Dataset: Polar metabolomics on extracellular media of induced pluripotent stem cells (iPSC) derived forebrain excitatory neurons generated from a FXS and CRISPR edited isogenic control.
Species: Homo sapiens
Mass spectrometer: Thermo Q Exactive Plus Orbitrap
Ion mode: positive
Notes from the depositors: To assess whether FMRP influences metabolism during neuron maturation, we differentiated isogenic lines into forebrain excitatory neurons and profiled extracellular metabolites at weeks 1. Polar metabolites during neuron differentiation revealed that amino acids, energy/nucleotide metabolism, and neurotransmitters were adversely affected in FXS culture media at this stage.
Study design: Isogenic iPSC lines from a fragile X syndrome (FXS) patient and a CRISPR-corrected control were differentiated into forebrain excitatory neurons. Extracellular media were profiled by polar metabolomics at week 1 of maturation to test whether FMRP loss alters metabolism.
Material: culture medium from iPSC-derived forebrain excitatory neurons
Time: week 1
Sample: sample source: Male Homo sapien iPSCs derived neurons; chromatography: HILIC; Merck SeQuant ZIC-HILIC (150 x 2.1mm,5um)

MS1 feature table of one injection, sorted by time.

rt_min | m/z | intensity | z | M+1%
8.77 | 91.055 | 1.5e5 | - | -
8.77 | 136.087 | 1.5e5 | - | -
8.77 | 277.038 | 1.4e5 | - | -
8.77 | 582.273 | 1.2e5 | 1 | 34
8.77 | 214.067 | 1.2e5 | - | -
8.77 | 319.034 | 9.0e4 | - | -
8.77 | 156.014 | 8.8e4 | - | -
8.77 | 244.078 | 6.3e4 | - | -
8.77 | 427.154 | 4.9e4 | - | -
8.77 | 656.253 | 4.7e4 | - | -
8.77 | 509.094 | 4.4e4 | - | -
8.77 | 140.986 | 4.3e4 | - | -
8.77 | 171.109 | 4.2e4 | - | -
8.77 | 256.045 | 3.5e4 | - | -
8.77 | 227.102 | 2.9e4 | - | -
8.80 | 156.082 | 4.3e5 | - | -
8.80 | 153.077 | 3.9e5 | - | -
8.80 | 158.081 | 3.2e5 | - | -
8.80 | 156.085 | 2.1e5 | - | -
8.80 | 135.067 | 1.8e5 | - | -
8.80 | 88.058 | 1.1e5 | - | -
8.80 | 600.283 | 1.0e5 | - | -
8.80 | 358.113 | 1.0e5 | - | -
8.80 | 461.139 | 8.7e4 | - | -
8.80 | 156.139 | 8.6e4 | - | -
8.80 | 265.154 | 5.5e4 | - | -
8.80 | 94.048 | 5.1e4 | - | -
8.80 | 279.093 | 3.9e4 | - | -
8.82 | 271.021 | 2.5e5 | - | -
8.82 | 263.146 | 2.2e5 | - | -
8.82 | 169.046 | 7.4e4 | - | -
8.82 | 600.135 | 7.2e4 | - | -
8.82 | 272.172 | 5.7e4 | - | -
8.82 | 283.089 | 5.1e4 | - | -
8.82 | 118.092 | 4.4e4 | - | -
8.84 | 139.050 | 9.6e4 | - | -
8.84 | 214.012 | 4.3e4 | - | -
8.87 | 190.071 | 8.3e4 | - | -
8.87 | 152.082 | 8.1e4 | - | -
8.87 | 246.156 | 6.6e4 | - | -
8.87 | 215.094 | 3.6e4 | - | -
8.87 | 101.116 | 3.0e4 | - | -
8.89 | 202.108 | 4.3e4 | - | -
8.89 | 213.123 | 4.2e4 | - | -
8.89 | 239.149 | 4.0e4 | - | -
8.92 | 97.992 | 3.9e5 | - | -
8.92 | 70.066 | 3.2e5 | - | -
8.92 | 266.087 | 7.9e4 | - | -
8.92 | 134.045 | 7.1e4 | - | -
8.92 | 168.012 | 6.6e4 | - | -
8.92 | 225.016 | 5.7e4 | - | -
8.92 | 220.067 | 5.5e4 | - | -
8.92 | 285.119 | 4.9e4 | - | -
8.92 | 197.129 | 4.7e4 | - | -
8.92 | 138.058 | 4.0e4 | - | -
8.92 | 209.038 | 4.0e4 | - | -
8.92 | 183.078 | 3.8e4 | - | -
8.92 | 133.097 | 3.0e4 | - | -
8.94 | 205.971 | 5.6e4 | - | -
8.94 | 189.994 | 5.4e4 | - | -
8.94 | 170.129 | 5.3e4 | - | -
8.96 | 178.009 | 5.5e4 | - | -
8.99 | 148.133 | 1.0e5 | - | -
8.99 | 138.055 | 5.0e4 | - | -
8.99 | 240.109 | 3.3e4 | - | -
8.99 | 179.118 | 3.1e4 | - | -
9.01 | 219.073 | 7.2e4 | - | -
9.01 | 180.077 | 6.2e4 | - | -
9.01 | 144.928 | 5.8e4 | - | -
9.01 | 167.013 | 4.2e4 | - | -
9.01 | 206.055 | 4.0e4 | - | -
9.01 | 118.099 | 3.9e4 | - | -
9.01 | 155.045 | 3.8e4 | - | -
9.01 | 212.033 | 3.3e4 | - | -
9.01 | 185.092 | 2.6e4 | - | -
9.04 | 104.071 | 4.7e5 | - | -
9.04 | 118.082 | 1.2e5 | - | -
9.04 | 168.066 | 2.9e4 | - | -
9.06 | 179.154 | 2.4e5 | - | -
9.06 | 251.989 | 7.4e4 | - | -
9.06 | 162.929 | 6.0e4 | - | -
9.06 | 100.051 | 5.0e4 | - | -
9.06 | 288.192 | 4.8e4 | - | -
9.06 | 164.128 | 3.2e4 | - | -
9.06 | 146.118 | 3.0e4 | - | -
9.06 | 235.181 | 2.8e4 | - | -
9.06 | 178.036 | 2.7e4 | - | -
9.06 | 224.134 | 2.6e4 | - | -
9.06 | 185.165 | 2.4e4 | - | -
9.06 | 222.023 | 2.4e4 | - | -
9.09 | 218.039 | 7.3e4 | - | -
9.09 | 184.097 | 4.4e4 | - | -
9.09 | 115.964 | 4.2e4 | - | -
9.09 | 143.040 | 2.4e4 | - | -
9.11 | 260.076 | 6.4e4 | - | -
9.11 | 136.950 | 5.2e4 | - | -
9.11 | 105.070 | 2.8e4 | - | -
9.11 | 154.053 | 2.7e4 | - | -
9.13 | 296.097 | 4.5e5 | 1 | 17
9.13 | 278.087 | 2.9e5 | - | -
9.13 | 156.070 | 2.0e5 | - | -
9.13 | 137.984 | 9.7e4 | - | -
9.13 | 340.061 | 5.6e4 | - | -
9.13 | 181.031 | 4.7e4 | - | -
9.13 | 234.016 | 4.2e4 | - | -
9.13 | 132.056 | 3.6e4 | - | -
9.13 | 253.984 | 3.3e4 | - | -
9.13 | 142.098 | 2.7e4 | - | -
9.13 | 205.097 | 2.2e4 | - | -
9.16 | 128.954 | 3.7e5 | - | -
9.16 | 318.079 | 8.0e4 | - | -
9.16 | 186.944 | 6.7e4 | - | -
9.16 | 197.008 | 5.9e4 | - | -
9.16 | 182.023 | 4.5e4 | - | -
9.16 | 287.017 | 4.4e4 | - | -
9.16 | 235.050 | 4.2e4 | - | -
9.16 | 149.060 | 3.7e4 | - | -
9.16 | 105.074 | 2.8e4 | - | -
9.16 | 118.123 | 2.8e4 | - | -
9.18 | 235.996 | 7.3e4 | - | -
9.18 | 155.982 | 5.7e4 | - | -
9.18 | 195.974 | 5.4e4 | - | -
9.18 | 106.053 | 4.2e4 | - | -
9.18 | 300.119 | 3.3e4 | - | -
9.21 | 146.027 | 2.2e5 | - | -
9.21 | 122.007 | 8.9e4 | - | -
9.21 | 120.972 | 5.9e4 | - | -
9.21 | 298.053 | 5.0e4 | - | -
9.21 | 289.976 | 4.0e4 | - | -
9.21 | 258.031 | 3.0e4 | - | -
9.21 | 178.127 | 3.0e4 | - | -
9.23 | 192.033 | 4.1e5 | - | -
9.23 | 161.096 | 8.2e4 | - | -
9.23 | 237.164 | 4.7e4 | - | -
9.23 | 100.022 | 4.4e4 | - | -
9.23 | 140.021 | 4.0e4 | - | -
9.23 | 178.097 | 3.7e4 | - | -
9.23 | 204.124 | 2.6e4 | - | -
9.26 | 126.066 | 1.3e5 | - | -
9.26 | 202.922 | 7.0e4 | - | -
9.26 | 96.958 | 5.7e4 | - | -
9.26 | 150.091 | 2.9e4 | - | -
9.26 | 220.919 | 2.5e4 | - | -
9.26 | 119.049 | 2.1e4 | - | -
9.28 | 171.959 | 4.3e4 | - | -
9.28 | 179.093 | 3.9e4 | - | -
9.28 | 101.060 | 3.6e4 | - | -
9.28 | 118.075 | 3.4e4 | - | -
9.28 | 203.184 | 3.1e4 | - | -
9.30 | 156.071 | 1.6e5 | - | -
9.30 | 118.083 | 9.2e4 | - | -
9.30 | 124.112 | 3.0e4 | - | -
9.30 | 221.074 | 2.7e4 | - | -
9.30 | 171.138 | 2.7e4 | - | -
9.30 | 226.122 | 2.3e4 | - | -
9.30 | 103.055 | 2.2e4 | - | -
9.33 | 394.145 | 2.6e5 | - | -
9.33 | 416.127 | 5.1e4 | - | -
9.33 | 260.983 | 3.2e4 | - | -
9.33 | 187.108 | 2.7e4 | - | -
9.33 | 164.107 | 2.6e4 | - | -
9.35 | 143.049 | 4.3e4 | - | -
9.35 | 366.109 | 3.3e4 | - | -
9.35 | 96.056 | 2.5e4 | - | -
9.38 | 240.142 | 4.4e4 | - | -
9.38 | 105.070 | 3.1e4 | - | -
9.40 | 284.995 | 6.8e4 | - | -
9.40 | 166.123 | 4.6e4 | - | -
9.40 | 239.001 | 3.1e4 | - | -
9.43 | 111.069 | 1.2e5 | - | -
9.43 | 110.068 | 6.7e4 | - | -
9.43 | 280.040 | 6.0e4 | - | -
9.43 | 181.108 | 2.6e4 | - | -
9.43 | 490.048 | 2.5e4 | - | -
9.45 | 323.108 | 2.1e5 | 1 | 18
9.45 | 249.045 | 1.7e5 | - | -
9.45 | 263.013 | 1.4e5 | - | -
9.45 | 312.178 | 4.0e4 | - | -
9.45 | 135.081 | 4.0e4 | - | -
9.45 | 121.065 | 3.8e4 | - | -
9.45 | 208.170 | 3.5e4 | - | -
9.45 | 135.077 | 2.7e4 | - | -
9.47 | 156.095 | 6.9e4 | - | -
9.47 | 243.027 | 6.0e4 | - | -
9.47 | 315.050 | 4.6e4 | - | -
9.47 | 134.118 | 4.5e4 | - | -
9.47 | 271.027 | 3.7e4 | - | -
9.47 | 171.077 | 3.7e4 | - | -
9.47 | 135.092 | 3.7e4 | - | -
9.47 | 118.123 | 3.1e4 | - | -
9.47 | 133.097 | 2.8e4 | - | -
9.50 | 198.025 | 1.1e5 | - | -
9.50 | 165.051 | 7.4e4 | - | -
9.50 | 108.056 | 5.6e4 | - | -
9.50 | 209.128 | 3.9e4 | - | -
9.50 | 427.192 | 3.1e4 | - | -
9.52 | 179.030 | 5.2e4 | - | -
9.52 | 150.103 | 4.0e4 | - | -
9.52 | 109.102 | 3.9e4 | - | -
9.52 | 83.086 | 3.8e4 | - | -
9.52 | 201.160 | 3.5e4 | - | -
9.52 | 175.119 | 3.2e4 | - | -
9.55 | 110.076 | 6.6e4 | - | -
9.55 | 428.021 | 5.1e4 | - | -
9.55 | 650.070 | 4.9e4 | - | -
9.55 | 643.063 | 4.1e4 | - | -
9.55 | 156.089 | 3.8e4 | - | -
9.55 | 84.056 | 3.2e4 | - | -
9.55 | 406.039 | 3.1e4 | - | -
9.55 | 113.035 | 3.1e4 | - | -
9.55 | 164.107 | 2.9e4 | - | -
9.57 | 120.066 | 4.4e5 | - | -
9.57 | 291.155 | 4.0e5 | 1 | 17
9.57 | 331.147 | 2.5e5 | 1 | 13
9.57 | 319.133 | 1.2e5 | - | -
9.57 | 171.088 | 1.0e5 | - | -
9.57 | 164.082 | 6.3e4 | - | -
9.57 | 859.076 | 4.2e4 | - | -
9.57 | 130.098 | 3.7e4 | - | -
9.57 | 225.123 | 3.7e4 | - | -
9.57 | 217.154 | 3.4e4 | - | -
9.57 | 168.066 | 3.1e4 | - | -
9.57 | 149.108 | 2.9e4 | - | -
9.57 | 193.108 | 2.6e4 | - | -
9.59 | 156.071 | 2.3e5 | - | -
9.59 | 273.144 | 6.8e4 | - | -
9.59 | 643.052 | 5.4e4 | 1 | 60
9.59 | 258.046 | 5.4e4 | - | -
9.59 | 659.029 | 3.7e4 | - | -
9.59 | 164.093 | 3.4e4 | - | -
9.59 | 179.118 | 3.0e4 | - | -
9.62 | 411.062 | 4.3e5 | 1 | 25
9.62 | 156.070 | 2.6e5 | - | -
9.62 | 134.071 | 1.9e5 | - | -
9.62 | 649.068 | 1.4e5 | - | -
9.62 | 198.087 | 1.1e5 | - | -
9.62 | 254.988 | 7.1e4 | - | -
9.62 | 110.068 | 7.0e4 | - | -
9.62 | 671.062 | 5.5e4 | - | -
9.62 | 206.092 | 5.1e4 | - | -
9.62 | 232.997 | 4.8e4 | - | -
9.62 | 195.113 | 4.7e4 | - | -
9.62 | 155.045 | 4.5e4 | - | -
9.62 | 456.041 | 4.5e4 | - | -
9.62 | 318.079 | 4.4e4 | - | -
9.62 | 89.060 | 3.5e4 | - | -
9.62 | 118.123 | 3.1e4 | - | -
9.62 | 188.129 | 3.1e4 | - | -
9.62 | 184.060 | 2.9e4 | - | -
9.64 | 427.039 | 4.5e5 | 1 | 14
9.64 | 433.044 | 3.8e5 | 1 | 22
9.64 | 190.097 | 2.7e5 | - | -
9.64 | 449.021 | 2.6e5 | 1 | 15
9.64 | 296.097 | 2.1e5 | - | -
9.64 | 166.097 | 1.7e5 | - | -
9.64 | 97.040 | 1.1e5 | - | -
9.64 | 351.041 | 1.0e5 | - | -
9.64 | 127.050 | 9.4e4 | - | -
9.64 | 232.140 | 9.0e4 | - | -
9.64 | 295.150 | 8.8e4 | - | -
9.64 | 214.002 | 7.0e4 | - | -
9.64 | 221.003 | 5.6e4 | - | -
9.64 | 192.077 | 5.2e4 | - | -
9.64 | 149.082 | 5.1e4 | - | -
9.64 | 156.015 | 4.3e4 | - | -
9.64 | 865.090 | 4.1e4 | - | -
9.64 | 238.118 | 3.8e4 | - | -
9.64 | 170.065 | 3.7e4 | - | -
9.64 | 176.082 | 3.6e4 | - | -
9.64 | 124.024 | 2.7e4 | - | -
9.67 | 332.108 | 2.3e5 | - | -
9.67 | 124.041 | 1.3e5 | - | -
9.67 | 274.023 | 9.0e4 | - | -
9.67 | 129.055 | 4.3e4 | - | -
9.67 | 236.164 | 3.5e4 | - | -
9.67 | 261.121 | 3.4e4 | - | -
9.67 | 294.118 | 3.3e4 | - | -
9.67 | 110.082 | 3.0e4 | - | -
9.67 | 160.116 | 2.2e4 | - | -
9.69 | 188.082 | 6.7e4 | - | -
9.69 | 217.032 | 5.4e4 | - | -
9.69 | 140.002 | 4.9e4 | - | -
9.69 | 97.029 | 4.9e4 | - | -
9.69 | 162.076 | 4.2e4 | - | -
9.69 | 300.119 | 3.8e4 | - | -
9.69 | 208.108 | 3.6e4 | - | -
9.69 | 152.107 | 3.3e4 | - | -
9.69 | 269.211 | 3.3e4 | - | -
9.69 | 137.107 | 3.3e4 | - | -
9.69 | 228.123 | 3.0e4 | - | -
9.69 | 194.137 | 2.9e4 | - | -
9.72 | 96.045 | 1.5e5 | - | -
9.72 | 218.125 | 6.8e4 | - | -
9.72 | 112.040 | 5.4e4 | - | -
9.72 | 435.041 | 5.0e4 | - | -
9.72 | 74.099 | 4.8e4 | - | -
9.72 | 234.087 | 4.2e4 | - | -
9.72 | 144.138 | 4.2e4 | - | -
9.72 | 109.040 | 3.7e4 | - | -
9.72 | 124.059 | 3.5e4 | - | -
9.72 | 170.092 | 3.1e4 | - | -
9.72 | 171.138 | 2.9e4 | - | -
9.74 | 455.038 | 2.2e5 | - | -
9.74 | 282.082 | 1.6e5 | - | -
9.74 | 148.087 | 1.0e5 | - | -
9.74 | 665.046 | 8.2e4 | - | -
9.74 | 122.060 | 6.3e4 | - | -
9.74 | 217.019 | 4.9e4 | - | -
9.74 | 215.158 | 4.4e4 | - | -
9.74 | 191.101 | 4.3e4 | - | -
9.76 | 264.071 | 4.1e4 | - | -
9.76 | 140.986 | 3.5e4 | - | -
9.76 | 213.123 | 3.3e4 | - | -
9.76 | 143.048 | 3.2e4 | - | -
9.76 | 262.151 | 3.0e4 | - | -
9.79 | 118.082 | 1.1e5 | - | -
9.79 | 74.095 | 6.4e4 | - | -
9.81 | 149.023 | 3.2e5 | 1 | 12
9.81 | 450.101 | 5.4e4 | - | -
9.81 | 279.093 | 4.8e4 | - | -
9.81 | 169.142 | 3.2e4 | - | -
9.81 | 175.098 | 2.4e4 | - | -
9.84 | 397.082 | 4.0e4 | - | -
9.84 | 109.101 | 3.6e4 | - | -
9.84 | 220.007 | 2.6e4 | - | -
9.86 | 239.001 | 4.2e4 | - | -
9.86 | 252.144 | 3.6e4 | - | -
9.86 | 304.064 | 3.5e4 | - | -
9.86 | 276.961 | 3.4e4 | - | -
9.86 | 205.086 | 3.3e4 | - | -
9.86 | 111.044 | 2.5e4 | - | -
9.88 | 150.091 | 6.3e4 | - | -
9.88 | 243.033 | 5.0e4 | - | -
9.88 | 163.075 | 3.8e4 | - | -
9.88 | 260.983 | 3.6e4 | - | -
9.88 | 95.086 | 3.3e4 | - | -
9.91 | 178.059 | 4.5e5 | - | -
9.91 | 445.165 | 5.7e4 | - | -
9.91 | 149.060 | 4.8e4 | - | -
9.91 | 272.185 | 4.2e4 | - | -
9.91 | 183.113 | 2.5e4 | - | -
9.93 | 104.095 | 1.2e5 | - | -
9.93 | 104.141 | 1.2e5 | - | -
9.93 | 74.099 | 5.7e4 | - | -
9.93 | 89.108 | 4.9e4 | - | -
9.93 | 219.073 | 4.5e4 | - | -
9.96 | 104.073 | 1.0e5 | - | -
9.96 | 104.090 | 8.2e4 | - | -
9.96 | 101.116 | 3.6e4 | - | -
9.96 | 137.107 | 3.1e4 | - | -
9.98 | 105.104 | 4.0e5 | - | -
9.98 | 104.122 | 1.2e5 | - | -
9.98 | 218.039 | 5.8e4 | - | -
9.98 | 156.981 | 5.3e4 | - | -
9.98 | 405.199 | 4.9e4 | - | -
9.98 | 140.021 | 4.3e4 | - | -
10.01 | 104.102 | 2.8e5 | - | -
10.01 | 251.989 | 5.3e4 | - | -
10.01 | 135.081 | 3.7e4 | - | -
10.01 | 82.066 | 3.6e4 | - | -
10.03 | 186.944 | 1.2e5 | - | -
10.03 | 181.031 | 6.9e4 | - | -
10.03 | 174.149 | 4.7e4 | - | -
10.03 | 212.033 | 3.2e4 | - | -
10.03 | 393.297 | 3.1e4 | - | -
10.03 | 221.074 | 2.9e4 | - | -
10.05 | 351.151 | 9.4e4 | - | -
10.05 | 155.982 | 6.9e4 | - | -
10.05 | 84.064 | 4.4e4 | - | -
10.05 | 283.165 | 3.9e4 | - | -
10.08 | 202.922 | 1.2e5 | - | -
10.08 | 200.041 | 1.2e5 | - | -
10.08 | 197.008 | 1.0e5 | - | -
10.08 | 96.958 | 9.7e4 | - | -
10.08 | 548.259 | 7.2e4 | - | -
10.08 | 171.959 | 4.8e4 | - | -
10.08 | 255.018 | 3.9e4 | - | -
10.10 | 104.118 | 2.2e5 | - | -
10.10 | 221.186 | 1.9e5 | - | -
10.10 | 104.073 | 1.6e5 | - | -
10.10 | 175.119 | 9.3e4 | - | -
10.10 | 226.936 | 5.8e4 | - | -
10.10 | 182.092 | 3.4e4 | - | -
10.10 | 153.066 | 3.2e4 | - | -
10.13 | 137.984 | 1.2e5 | - | -
10.13 | 247.129 | 4.8e4 | - | -
10.13 | 150.077 | 3.4e4 | - | -
10.15 | 104.119 | 1.9e5 | - | -
10.15 | 104.114 | 1.7e5 | - | -
10.15 | 359.153 | 7.5e4 | - | -
10.15 | 195.974 | 6.9e4 | - | -
10.15 | 295.150 | 5.7e4 | - | -
10.15 | 179.154 | 3.9e4 | - | -
10.15 | 215.094 | 3.3e4 | - | -
10.17 | 331.147 | 1.8e5 | - | -
10.17 | 108.056 | 4.3e4 | - | -
10.17 | 600.283 | 4.2e4 | - | -
10.17 | 353.117 | 3.3e4 | - | -
10.20 | 291.155 | 2.4e5 | - | -
10.20 | 130.098 | 1.4e5 | - | -
